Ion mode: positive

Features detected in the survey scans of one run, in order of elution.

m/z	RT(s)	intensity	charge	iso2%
707.491	966	1.5e1	-	-
105.955	966	1.4e1	-	-
557.575	966	1.1e1	-	-
540.548	966	4.5e1	-	-
140.996	966	3.5e1	-	-
102.085	966	1.6e1	-	-
495.459	966	1.6e1	-	-
682.698	966	8.1e0	-	-
565.538	967	3.3e1	-	-
674.655	967	2.6e1	-	-
677.683	967	2.1e1	-	-
680.687	967	2.1e1	-	-
660.456	967	1.1e1	-	-
605.580	967	3.6e1	-	-
186.985	967	2.8e1	-	-
587.525	967	2.0e1	-	-
689.669	967	1.9e1	-	-
101.506	967	1.2e1	-	-
648.633	968	4.6e1	-	-
626.639	968	3.3e1	-	-
553.541	968	2.8e1	-	-
539.532	968	2.4e1	-	-
928.238	968	2.0e1	-	-
284.299	968	2.6e1	-	-
554.548	969	5.0e1	-	-
522.498	969	3.5e1	-	-
631.594	969	2.9e1	-	-
399.305	969	2.1e1	-	-
718.733	969	1.9e1	-	-
702.685	969	2.9e1	-	-
672.632	969	2.4e1	-	-
494.466	969	2.2e1	-	-
656.607	969	2.1e1	-	-
628.574	970	3.2e1	-	-
623.617	970	2.9e1	-	-
542.560	970	2.3e1	-	-
532.492	970	2.2e1	-	-
665.446	970	2.0e1	-	-
744.705	970	1.2e1	-	-
581.579	970	4.5e1	-	-
644.608	970	3.5e1	1	-
501.369	970	1.3e1	-	-
527.402	970	1.1e1	-	-
483.476	970	8.9e0	-	-
624.638	971	4.4e1	-	-
524.502	971	4.3e1	-	-
658.612	971	3.7e1	-	-
243.887	971	2.6e1	-	-
407.332	971	1.5e1	-	-
245.880	971	1.3e1	-	-
568.564	971	5.1e1	-	-
536.521	971	4.6e1	-	-
574.525	971	3.9e1	-	-
674.643	971	3.5e1	-	-
589.537	971	3.2e1	-	-
690.669	971	3.1e1	-	-
103.960	971	2.3e1	-	-
651.654	971	2.2e1	-	-
453.785	971	1.1e1	-	-
536.507	972	3.7e1	-	-
605.579	972	3.5e1	-	-
614.546	972	2.6e1	-	-
716.706	972	1.6e1	-	-
569.573	972	3.4e1	-	-
528.548	972	1.7e1	-	-
706.718	972	1.7e1	-	-
505.444	972	1.5e1	-	-
576.545	973	5.1e1	1	-
616.564	973	5.1e1	-	-
551.528	973	4.1e1	-	-
357.261	973	2.8e1	-	-
385.284	973	2.6e1	-	-
102.128	973	2.0e1	-	-
558.501	973	1.6e1	-	-
708.506	973	1.5e1	-	-
646.622	973	4.8e1	-	-
310.315	973	3.1e1	-	-
686.649	973	2.3e1	-	-
136.022	973	1.6e1	-	-
657.603	973	1.5e1	-	-
171.147	973	1.4e1	-	-
101.009	973	1.0e1	-	-
557.490	973	9.9e0	-	-
650.635	974	4.8e1	-	-
593.570	974	3.6e1	-	-
633.608	974	3.4e1	-	-
399.303	974	2.0e1	-	-
715.185	974	1.4e1	-	-
729.658	974	7.6e0	-	-
524.516	974	4.9e1	-	-
588.543	974	4.5e1	-	-
574.542	974	3.7e1	-	-
548.517	974	3.6e1	-	-
658.630	974	3.3e1	-	-
572.499	974	2.5e1	-	-
680.695	974	2.4e1	-	-
103.956	974	2.2e1	-	-
284.919	974	1.2e1	-	-
105.955	974	1.0e1	-	-
716.602	974	1.0e1	-	-
610.616	975	4.7e1	-	-
646.611	975	4.1e1	-	-
579.551	975	3.8e1	-	-
508.487	975	3.4e1	-	-
339.345	975	2.3e1	-	-
598.520	975	2.2e1	-	-
532.479	975	2.1e1	-	-
559.483	975	2.0e1	-	-
694.711	975	1.8e1	-	-
145.955	975	1.7e1	-	-
492.443	975	1.4e1	-	-
553.553	975	3.2e1	-	-
603.558	975	2.9e1	-	-
663.644	975	2.6e1	-	-
561.509	975	2.5e1	-	-
653.663	975	2.2e1	-	-
573.514	975	2.0e1	-	-
698.653	975	1.9e1	-	-
494.459	975	1.8e1	-	-
422.392	975	8.3e0	-	-
139.992	976	4.8e1	-	-
562.529	976	4.5e1	-	-
621.612	976	3.6e1	-	-
401.286	976	3.1e1	-	-
631.583	976	2.5e1	-	-
357.265	976	2.5e1	-	-
705.708	976	1.9e1	-	-
100.011	976	1.3e1	-	-
712.645	976	1.2e1	-	-
301.153	976	8.1e0	-	-
662.653	976	4.2e1	-	-
601.547	976	2.4e1	-	-
523.497	976	2.2e1	-	-
645.600	976	2.1e1	-	-
658.607	977	3.2e1	-	-
534.490	977	3.1e1	-	-
694.687	977	2.2e1	-	-
422.330	977	1.2e1	-	-
716.194	977	9.1e0	-	-
562.520	978	4.8e1	-	-
602.562	978	4.7e1	-	-
674.651	978	3.0e1	1	-
633.148	978	3.0e1	-	-
445.322	978	2.9e1	-	-
526.419	978	1.9e1	-	-
186.981	978	1.7e1	-	-
720.733	978	1.3e1	-	-
170.094	978	1.2e1	-	-
245.887	978	1.0e1	-	-
638.652	978	4.6e1	-	-
563.529	978	3.3e1	-	-
528.539	978	1.7e1	-	-
685.419	978	1.4e1	-	-
588.543	979	3.9e1	-	-
589.543	979	3.6e1	-	-
593.573	979	3.2e1	-	-
273.167	979	1.6e1	-	-
363.310	979	1.2e1	-	-
182.190	979	4.2e1	-	-
646.633	979	3.6e1	-	-
617.570	979	2.6e1	-	-
546.485	979	2.3e1	-	-
599.526	979	1.9e1	-	-
685.652	979	1.5e1	-	-
618.584	980	4.2e1	-	-
313.237	980	3.6e1	-	-
676.674	980	3.2e1	-	-
559.466	980	2.0e1	-	-
339.343	980	2.0e1	-	-
384.346	980	1.0e1	-	-
569.581	980	2.5e1	-	-
508.480	980	2.5e1	-	-
511.491	980	2.0e1	-	-
715.206	980	1.8e1	-	-
673.545	980	1.3e1	-	-
616.575	981	3.8e1	-	-
621.595	981	2.9e1	-	-
577.546	981	2.9e1	-	-
601.533	981	2.3e1	-	-
649.434	981	1.0e1	-	-
335.279	981	1.0e1	-	-
662.644	981	4.3e1	-	-
644.612	981	3.0e1	-	-
567.568	981	2.9e1	-	-
706.709	981	1.7e1	-	-
112.515	981	1.3e1	-	-
453.778	981	1.2e1	-	-
648.626	982	5.0e1	-	-
146.982	982	4.2e1	-	-
548.517	982	3.6e1	-	-
143.959	982	3.2e1	-	-
336.325	982	2.6e1	-	-
533.473	982	2.2e1	-	-
597.601	982	1.7e1	-	-
682.591	982	1.2e1	-	-
406.327	982	4.4e1	-	-
676.660	982	4.1e1	-	-
512.518	982	3.6e1	-	-
143.964	982	3.2e1	-	-
678.672	982	3.1e1	-	-
647.622	982	3.0e1	-	-
443.331	982	2.7e1	-	-
718.722	982	2.0e1	-	-
149.023	982	1.2e1	-	-
510.502	983	3.0e1	-	-
520.485	983	2.3e1	-	-
733.555	983	1.5e1	-	-
582.591	983	5.0e1	-	-
590.553	983	4.9e1	-	-
658.627	983	3.0e1	-	-
639.645	983	2.1e1	-	-
407.335	983	2.0e1	-	-
243.886	983	1.9e1	-	-
500.500	983	1.9e1	-	-
525.513	983	1.8e1	-	-
662.656	984	4.3e1	-	-
581.574	984	3.5e1	-	-
570.579	984	2.7e1	-	-
484.483	984	1.7e1	-	-
184.990	984	3.4e1	-	-
598.517	984	2.1e1	-	-
617.597	984	1.8e1	-	-
674.657	985	4.1e1	-	-
579.558	985	3.6e1	-	-
575.515	985	3.6e1	-	-
600.544	985	2.9e1	-	-
534.490	985	2.9e1	-	-
656.608	985	2.6e1	-	-
424.352	985	1.7e1	-	-
102.086	985	1.3e1	-	-
734.593	985	1.2e1	-	-
105.958	985	1.0e1	-	-
622.630	985	5.0e1	-	-
588.543	985	4.8e1	-	-
642.593	985	3.3e1	-	-
410.346	985	1.3e1	-	-
625.552	985	1.3e1	-	-
113.014	985	1.2e1	-	-
624.633	986	4.7e1	-	-
561.512	986	2.7e1	-	-
700.664	986	2.5e1	-	-
584.491	986	1.7e1	-	-
764.516	986	1.6e1	-	-
709.498	986	1.2e1	-	-
465.332	986	6.1e0	-	-
602.560	986	3.8e1	-	-
591.557	986	3.3e1	-	-
139.989	986	3.0e1	-	-
102.127	986	2.9e1	-	-
141.966	986	2.0e1	-	-
542.560	986	2.0e1	-	-
186.980	986	1.8e1	-	-
136.019	986	1.7e1	-	-
625.646	986	1.7e1	-	-
654.571	986	1.6e1	-	-
551.520	987	3.3e1	-	-
385.298	987	3.1e1	-	-
661.646	987	2.4e1	-	-
494.464	987	2.3e1	-	-
645.617	987	1.8e1	-	-
223.996	987	1.5e1	-	-
648.639	987	4.3e1	-	-
646.610	987	4.1e1	-	-
605.580	987	2.7e1	-	-
569.579	987	2.6e1	-	-
487.365	987	2.1e1	-	-
261.135	987	1.1e1	-	-
595.594	988	3.2e1	-	-
498.497	988	2.0e1	-	-
470.474	988	1.2e1	-	-
590.562	988	5.0e1	-	-
537.498	988	2.7e1	-	-
625.635	988	2.1e1	-	-
145.955	988	1.5e1	-	-
795.540	988	1.2e1	-	-
149.934	988	9.1e0	-	-
634.615	989	5.1e1	-	-
632.601	989	4.5e1	-	-
560.509	989	3.4e1	-	-
479.342	989	1.0e1	-	-
568.577	989	4.9e1	-	-
630.585	989	4.2e1	-	-
660.640	989	3.7e1	-	-
619.589	989	2.6e1	-	-
642.596	989	2.5e1	-	-
553.533	989	2.4e1	-	-
520.476	989	2.0e1	-	-
379.306	989	1.0e1	-	-
610.622	990	4.4e1	-	-
639.629	990	3.0e1	-	-
522.497	990	2.9e1	-	-
601.540	990	2.7e1	-	-
113.014	990	7.1e0	-	-
577.541	990	3.9e1	-	-
540.539	990	3.5e1	-	-
496.483	990	2.2e1	-	-
526.424	990	1.9e1	-	-
105.957	990	1.7e1	-	-
415.301	990	1.6e1	-	-
664.660	991	4.1e1	-	-
595.594	991	3.2e1	-	-
749.532	991	3.0e1	-	-
663.645	991	2.8e1	-	-
522.512	991	2.7e1	-	-
170.093	991	1.6e1	-	-
694.469	991	1.0e1	-	-
705.514	991	2.6e1	-	-
494.453	991	1.5e1	-	-
140.988	991	1.4e1	-	-
622.619	992	4.7e1	-	-
536.516	992	3.8e1	-	-
628.568	992	3.3e1	-	-
672.626	992	2.9e1	-	-
602.549	992	4.9e1	-	-
674.647	992	3.6e1	-	-
546.488	992	2.3e1	-	-
709.490	992	2.0e1	-	-
243.882	992	1.4e1	-	-
488.381	992	1.3e1	-	-
604.568	993	4.9e1	-	-
554.552	993	4.0e1	-	-
553.552	993	2.5e1	-	-
424.364	993	2.1e1	-	-
327.255	993	1.7e1	-	-
715.193	993	1.5e1	-	-
636.633	993	4.5e1	-	-
146.982	993	3.5e1	-	-
534.492	993	3.0e1	-	-
531.376	993	1.5e1	-	-
788.591	993	8.1e0	-	-
182.190	994	4.3e1	-	-
650.646	994	4.2e1	-	-
603.560	994	3.3e1	-	-
693.465	994	3.0e1	-	-
413.275	994	2.2e1	-	-
732.736	994	1.8e1	-	-
136.019	994	1.6e1	-	-
576.541	994	5.1e1	-	-
648.628	994	4.3e1	-	-
652.653	994	3.5e1	-	-
522.506	994	3.1e1	-	-
684.628	994	1.8e1	-	-
380.334	994	1.6e1	-	-
511.478	994	1.5e1	-	-
402.292	994	1.1e1	-	-
406.326	995	4.1e1	-	-
605.577	995	3.4e1	-	-
385.291	995	2.9e1	-	-
112.086	995	2.4e1	-	-
520.489	995	2.3e1	-	-
139.988	995	2.3e1	-	-
535.493	995	1.6e1	-	-
562.524	995	4.1e1	-	-
313.235	995	3.8e1	-	-
526.527	995	3.8e1	-	-
575.530	995	2.8e1	-	-
670.626	995	2.0e1	-	-
358.273	995	1.1e1	-	-
105.952	995	1.1e1	-	-
612.511	996	3.8e1	-	-
591.551	996	3.5e1	-	-
569.567	996	2.4e1	-	-
663.658	996	2.0e1	-	-
341.261	996	1.9e1	-	-
513.516	996	9.6e0	-	-
183.189	996	7.9e0	-	-
632.604	996	5.0e1	-	-
536.505	996	3.4e1	-	-
313.238	996	3.1e1	-	-
571.496	996	2.1e1	-	-
341.269	996	1.9e1	-	-
749.532	996	1.2e1	-	-
705.662	996	1.2e1	-	-
554.557	997	4.7e1	1	-
571.488	997	2.2e1	-	-
650.636	997	4.5e1	-	-
590.550	997	4.2e1	-	-
567.550	997	4.0e1	-	-
692.680	997	2.6e1	-	-
273.173	997	2.3e1	-	-
261.131	997	1.7e1	-	-
489.350	998	2.6e1	-	-
140.995	998	1.5e1	-	-
386.290	998	1.0e1	-	-
540.534	999	3.9e1	-	-
688.659	999	2.5e1	-	-
635.630	999	2.1e1	-	-
511.490	999	1.8e1	-	-
681.632	999	1.8e1	-	-
145.957	999	1.6e1	-	-
265.961	999	1.4e1	-	-
648.637	999	4.5e1	-	-
562.526	999	4.2e1	-	-
550.532	999	4.2e1	-	-
357.258	999	4.1e1	-	-
674.642	999	3.5e1	-	-
574.522	999	3.2e1	-	-
600.535	999	2.9e1	-	-
558.484	999	1.9e1	-	-
143.958	999	1.5e1	-	-
